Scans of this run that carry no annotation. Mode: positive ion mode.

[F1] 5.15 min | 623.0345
201.124; 21
269.939; 13
289.943; 22
290.929; 10
291.938; 12
331.954; 25
351.960; 20
353.958; 10
373.967; 10
393.972; 37
413.976; 24
415.971; 22
455.988; 26
475.994; 39
477.989; 39
540.006; 75
558.017; 35
623.034; 100

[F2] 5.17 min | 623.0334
125.992; 10
201.123; 13
269.937; 13
289.944; 15
290.926; 9
331.953; 16
351.961; 12
371.968; 9
393.970; 31
413.977; 18
415.972; 17
455.986; 23
457.985; 10
475.993; 25
477.990; 36
540.005; 65
558.017; 25
623.033; 100

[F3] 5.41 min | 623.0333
201.125; 12
269.938; 11
274.933; 10
289.945; 15
291.939; 9
331.954; 24
351.961; 13
393.971; 29
413.976; 23
415.975; 20
455.987; 22
457.983; 9
475.992; 25
477.989; 39
540.007; 71
541.008; 12
558.016; 26
623.031; 100

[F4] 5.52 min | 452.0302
84.081; 4
86.098; 5
120.081; 4
241.051; 4
274.030; 6
275.036; 6
306.002; 17
321.026; 100
322.029; 18
323.024; 9
452.029; 66

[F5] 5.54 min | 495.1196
86.097; 4
110.072; 6
120.080; 4
199.025; 25
211.997; 12
213.004; 4
227.021; 19
228.023; 3
235.119; 100
236.123; 10
245.984; 9
261.008; 32
262.010; 4
495.119; 33

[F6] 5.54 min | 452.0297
86.097; 4
241.050; 5
274.029; 3
275.038; 6
306.002; 17
321.026; 100
322.029; 17
323.022; 7
452.029; 61

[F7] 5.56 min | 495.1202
110.072; 8
199.025; 24
200.028; 3
211.996; 11
213.003; 5
227.020; 20
235.119; 100
236.122; 13
245.984; 11
261.007; 33
263.004; 3
495.118; 32

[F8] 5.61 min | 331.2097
84.081; 5
267.015; 8
316.012; 10
331.209; 100

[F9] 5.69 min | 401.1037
124.076; 4
138.050; 3
141.103; 17
171.030; 5
199.025; 43
200.030; 5
211.997; 27
213.004; 8
214.012; 8
227.020; 27
228.026; 3
245.985; 15
261.008; 100
262.011; 15
263.004; 8
356.008; 4
401.104; 7

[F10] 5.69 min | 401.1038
84.082; 4
89.060; 3
123.026; 5
138.051; 4
141.103; 15
171.030; 6
199.025; 52
200.028; 4
211.996; 30
213.004; 12
214.012; 8
227.021; 33
228.024; 3
245.984; 20
261.008; 100
262.010; 15
263.004; 8
401.103; 8

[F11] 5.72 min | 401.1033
84.081; 3
124.076; 4
141.102; 16
171.030; 5
199.025; 47
200.029; 5
211.997; 27
213.003; 9
214.012; 6
227.020; 28
228.022; 3
245.984; 20
261.008; 100
262.010; 11
263.004; 6
401.103; 9

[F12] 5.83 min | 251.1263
120.045; 3
148.040; 3
174.056; 3
202.050; 3
251.125; 100

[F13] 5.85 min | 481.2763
84.082; 4
86.097; 4
120.081; 13
251.126; 100
252.129; 16
253.141; 46

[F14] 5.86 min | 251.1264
202.049; 3
251.126; 100

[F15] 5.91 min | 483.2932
84.081; 4
86.097; 4
120.081; 16
247.145; 4
251.126; 22
252.130; 7
253.141; 100
254.146; 14
261.008; 3
303.988; 5
319.012; 5

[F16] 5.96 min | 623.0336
86.097; 10
269.938; 9
289.943; 18
329.957; 9
331.954; 29
333.950; 9
351.960; 28
353.957; 10
393.971; 39
413.977; 27
415.971; 22
455.987; 28
475.994; 28
477.990; 41
540.007; 69
541.010; 9
558.015; 28
623.031; 100

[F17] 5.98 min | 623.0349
269.937; 13
289.944; 20
290.928; 10
331.954; 31
333.954; 10
351.960; 16
353.956; 10
393.971; 43
413.976; 24
415.973; 18
455.989; 25
457.985; 12
475.995; 32
477.991; 39
540.005; 77
541.009; 13
558.017; 31
623.031; 100

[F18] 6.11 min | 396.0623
84.081; 4
136.062; 100
137.065; 6
199.024; 21
209.079; 14
211.997; 15
227.020; 13
245.984; 9
261.008; 40

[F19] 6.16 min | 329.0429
84.081; 5
180.049; 16
195.988; 6
198.004; 11
210.005; 12
211.013; 9
237.999; 9
242.987; 6
243.993; 26
252.016; 8
270.979; 18
281.038; 100
282.044; 22
286.003; 44
296.062; 23
298.994; 5
313.999; 44
329.042; 95

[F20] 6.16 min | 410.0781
150.078; 100
151.081; 6
199.025; 11
211.996; 6
227.020; 6
245.986; 4
261.007; 11
410.078; 28

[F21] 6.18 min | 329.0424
84.081; 4
180.048; 8
198.005; 5
210.003; 6
211.013; 5
238.000; 3
242.983; 6
243.992; 15
252.015; 5
270.979; 10
281.038; 100
282.041; 18
286.003; 26
296.061; 16
298.994; 4
314.000; 25
315.023; 4
329.041; 84

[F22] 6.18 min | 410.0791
150.077; 100
151.080; 8
199.025; 12
211.996; 8
227.019; 8
245.984; 4
261.008; 13
410.077; 29

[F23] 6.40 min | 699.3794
89.061; 12
133.086; 11
177.111; 4
696.869; 9
697.373; 8
699.376; 100

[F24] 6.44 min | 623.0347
125.991; 11
267.942; 10
269.938; 11
289.943; 17
291.939; 11
329.958; 11
331.956; 23
351.960; 14
393.972; 33
413.976; 23
415.973; 21
455.988; 23
475.994; 33
477.988; 43
540.006; 68
541.008; 10
558.018; 30
623.031; 100

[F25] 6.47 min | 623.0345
125.992; 8
267.942; 9
289.944; 15
290.929; 11
291.939; 10
331.954; 24
333.951; 9
351.961; 14
353.958; 8
393.970; 37
413.977; 26
415.975; 19
455.987; 25
475.994; 26
477.990; 34
540.007; 70
558.017; 25
623.032; 100

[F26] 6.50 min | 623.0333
125.992; 11
269.939; 14
289.944; 17
290.928; 9
291.939; 11
292.924; 8
331.953; 21
351.961; 12
393.973; 41
413.978; 19
415.973; 17
455.987; 26
475.995; 30
477.990; 34
540.007; 66
541.009; 10
558.017; 28
623.032; 100

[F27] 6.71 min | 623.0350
125.991; 11
261.008; 12
269.938; 12
289.944; 12
290.927; 11
331.955; 32
351.960; 21
353.955; 11
373.966; 10
393.971; 37
413.977; 25
415.974; 21
455.988; 31
475.993; 30
477.990; 41
540.006; 70
558.019; 33
623.030; 100

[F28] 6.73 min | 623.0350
125.992; 10
261.008; 19
269.938; 11
289.946; 16
291.941; 10
331.954; 26
351.960; 19
353.958; 10
393.971; 36
413.978; 18
415.974; 19
455.988; 23
475.993; 27
477.989; 41
540.005; 71
541.010; 12
558.017; 28
623.032; 100

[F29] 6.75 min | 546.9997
198.004; 6
227.007; 4
231.992; 29
261.006; 4
274.003; 100
275.005; 11
275.999; 9

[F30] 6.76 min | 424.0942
164.093; 100
165.096; 9
199.025; 13
211.996; 9
213.003; 3
227.020; 9
245.984; 6
261.008; 18
424.093; 6

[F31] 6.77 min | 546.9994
184.997; 4
198.003; 4
227.012; 4
230.985; 4
231.992; 34
232.994; 4
261.007; 3
274.003; 100
275.007; 14
275.999; 9

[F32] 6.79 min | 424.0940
164.093; 100
165.096; 9
199.025; 11
211.996; 7
227.020; 7
245.984; 5
261.008; 19
424.093; 7

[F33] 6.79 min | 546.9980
184.995; 4
198.004; 3
227.013; 5
230.985; 3
231.993; 28
232.994; 4
233.990; 3
261.006; 3
274.003; 100
275.006; 13
276.000; 10

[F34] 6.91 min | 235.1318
151.033; 5
235.131; 100

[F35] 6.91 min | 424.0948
164.093; 100
165.096; 11
199.025; 20
211.997; 12
213.003; 4
227.021; 14
245.984; 7
261.007; 32
262.011; 7
263.005; 5
424.096; 8

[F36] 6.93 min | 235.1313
151.032; 5
233.112; 6
235.131; 100

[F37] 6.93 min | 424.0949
164.094; 100
165.095; 10
199.025; 17
211.996; 11
213.003; 5
227.020; 10
245.984; 9
261.008; 33
262.009; 5
263.003; 4
422.019; 7
424.096; 8

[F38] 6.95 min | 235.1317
151.033; 5
235.131; 100

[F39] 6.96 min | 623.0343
125.991; 11
269.937; 9
289.944; 17
290.927; 12
331.955; 25
351.961; 16
353.956; 10
373.962; 9
393.970; 36
413.977; 22
415.973; 21
455.987; 23
475.992; 25
477.991; 36
540.008; 69
541.008; 11
558.016; 29
623.031; 100

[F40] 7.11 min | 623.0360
125.992; 12
269.938; 11
289.944; 13
290.927; 14
331.954; 27
333.951; 11
351.961; 18
393.971; 35
395.965; 10
413.978; 22
415.975; 23
455.988; 27
475.994; 29
477.990; 44
540.007; 68
541.010; 13
558.019; 27
623.032; 100

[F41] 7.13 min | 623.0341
125.992; 11
248.981; 9
269.938; 10
289.945; 18
290.927; 10
331.955; 26
349.967; 10
351.960; 12
393.972; 40
413.977; 30
415.973; 22
455.987; 26
475.996; 30
477.990; 45
540.007; 78
541.009; 13
558.018; 28
623.032; 100

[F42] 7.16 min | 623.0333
125.992; 13
269.936; 9
289.943; 10
291.939; 9
331.953; 23
351.962; 17
353.956; 10
373.965; 8
393.972; 28
413.977; 20
415.973; 18
455.988; 20
475.994; 23
477.991; 33
540.007; 65
541.007; 9
558.017; 22
623.032; 100

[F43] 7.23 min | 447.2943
137.046; 15
155.071; 3
447.293; 100

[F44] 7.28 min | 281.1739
279.157; 22
281.173; 100

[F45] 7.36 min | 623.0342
269.937; 11
281.173; 100
282.176; 25
289.944; 14
290.928; 11
291.939; 9
329.958; 10
331.954; 25
351.962; 18
393.971; 31
413.978; 24
415.973; 16
455.987; 27
475.993; 29
477.989; 42
540.006; 60
558.016; 26
623.031; 100

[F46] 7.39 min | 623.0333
261.007; 10
279.157; 10
281.173; 100
282.175; 17
287.946; 10
289.942; 15
290.926; 13
331.955; 21
351.961; 21
393.969; 35
413.978; 24
415.973; 18
455.987; 25
475.993; 32
477.990; 38
540.005; 70
558.019; 24
623.031; 98

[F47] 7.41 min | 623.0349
261.009; 13
279.157; 13
281.172; 40
289.944; 11
290.929; 10
291.939; 10
331.954; 25
351.962; 17
353.955; 11
393.971; 33
413.979; 25
415.974; 23
455.990; 24
475.995; 28
477.990; 28
540.006; 73
558.015; 26
623.032; 100

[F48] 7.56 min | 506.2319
110.023; 7
151.050; 10
153.067; 21
166.050; 33
184.061; 23
196.108; 49
197.108; 6
209.093; 100
210.095; 11
226.119; 20
236.140; 26
237.087; 6
254.113; 15
282.145; 42
351.663; 8
365.661; 8
477.208; 11
506.231; 12

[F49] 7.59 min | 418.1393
136.063; 47
148.062; 47
204.125; 100
205.129; 13
215.019; 5
418.136; 8

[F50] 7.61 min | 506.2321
74.060; 6
151.051; 8
153.066; 18
166.050; 28
184.061; 20
196.109; 42
209.092; 100
210.096; 11
226.119; 23
236.140; 24
237.088; 7
254.114; 15
261.007; 7
282.146; 35
351.665; 8
365.664; 6
477.209; 10
506.230; 7

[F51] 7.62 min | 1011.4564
196.108; 11
209.093; 22
224.104; 9
226.120; 26
236.104; 8
237.087; 7
250.119; 5
254.114; 33
282.145; 5
308.162; 12
431.205; 7
449.216; 33
450.217; 8
459.199; 7
477.210; 11
702.317; 5
730.314; 5
1011.450; 100

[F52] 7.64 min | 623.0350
125.992; 11
269.938; 12
274.935; 8
289.944; 20
329.959; 8
331.954; 24
351.961; 17
353.958; 10
393.971; 37
413.979; 27
415.973; 24
455.988; 21
475.997; 29
477.989; 40
540.007; 75
541.010; 10
558.016; 32
623.032; 100

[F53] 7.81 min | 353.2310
146.025; 5
351.215; 10
353.230; 100

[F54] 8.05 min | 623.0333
125.993; 8
269.937; 10
287.947; 7
289.944; 13
291.940; 7
331.954; 23
351.961; 12
373.965; 8
393.971; 30
413.977; 26
415.972; 17
455.987; 24
475.994; 25
477.991; 29
540.006; 65
541.011; 8
558.018; 25
623.031; 100

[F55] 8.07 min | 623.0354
269.939; 12
289.943; 16
290.930; 13
291.938; 9
329.960; 11
331.954; 27
351.961; 18
353.956; 9
393.972; 37
413.976; 25
415.974; 19
455.988; 32
475.993; 34
477.991; 39
540.007; 67
541.013; 13
558.017; 27
623.032; 100

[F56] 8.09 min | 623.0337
125.992; 10
269.939; 10
274.932; 10
289.943; 11
291.940; 10
331.955; 24
333.950; 13
351.962; 19
393.971; 31
413.978; 34
415.974; 19
455.989; 29
475.993; 33
477.989; 35
540.006; 70
541.011; 11
558.017; 26
623.033; 100

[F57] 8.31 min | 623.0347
125.991; 9
289.943; 16
290.928; 11
329.959; 10
331.954; 22
333.950; 10
351.962; 17
367.137; 19
373.964; 9
393.971; 44
413.974; 18
415.972; 21
455.988; 29
475.995; 29
477.991; 37
540.008; 86
558.018; 29
623.033; 100

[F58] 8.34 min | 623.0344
269.937; 12
289.943; 18
331.954; 17
351.961; 14
353.955; 9
367.137; 25
393.972; 34
395.967; 10
413.976; 22
415.973; 17
455.989; 21
457.980; 10
475.994; 29
477.989; 42
540.006; 65
541.008; 13
558.018; 27
623.030; 100

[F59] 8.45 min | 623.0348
125.992; 10
269.936; 17
287.947; 10
289.945; 18
290.926; 11
291.937; 10
331.955; 27
351.959; 21
393.972; 44
395.966; 9
413.978; 24
415.973; 21
455.986; 30
475.993; 29
477.989; 50
540.005; 81
558.017; 36
623.033; 100

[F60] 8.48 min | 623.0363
125.992; 11
269.937; 13
289.944; 16
290.927; 12
331.954; 27
351.960; 18
353.956; 12
393.971; 39
413.977; 24
415.972; 20
455.988; 31
457.982; 11
475.995; 35
477.991; 40
540.007; 77
541.007; 8
558.016; 25
623.031; 100

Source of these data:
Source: Burkholderia cenocepacia
Mass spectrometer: impact II
Method: positive mode, impact II
Genotype: wild type
Strain: J2315
Medium: synthetic CF sputum medium (SCFM2)
Study: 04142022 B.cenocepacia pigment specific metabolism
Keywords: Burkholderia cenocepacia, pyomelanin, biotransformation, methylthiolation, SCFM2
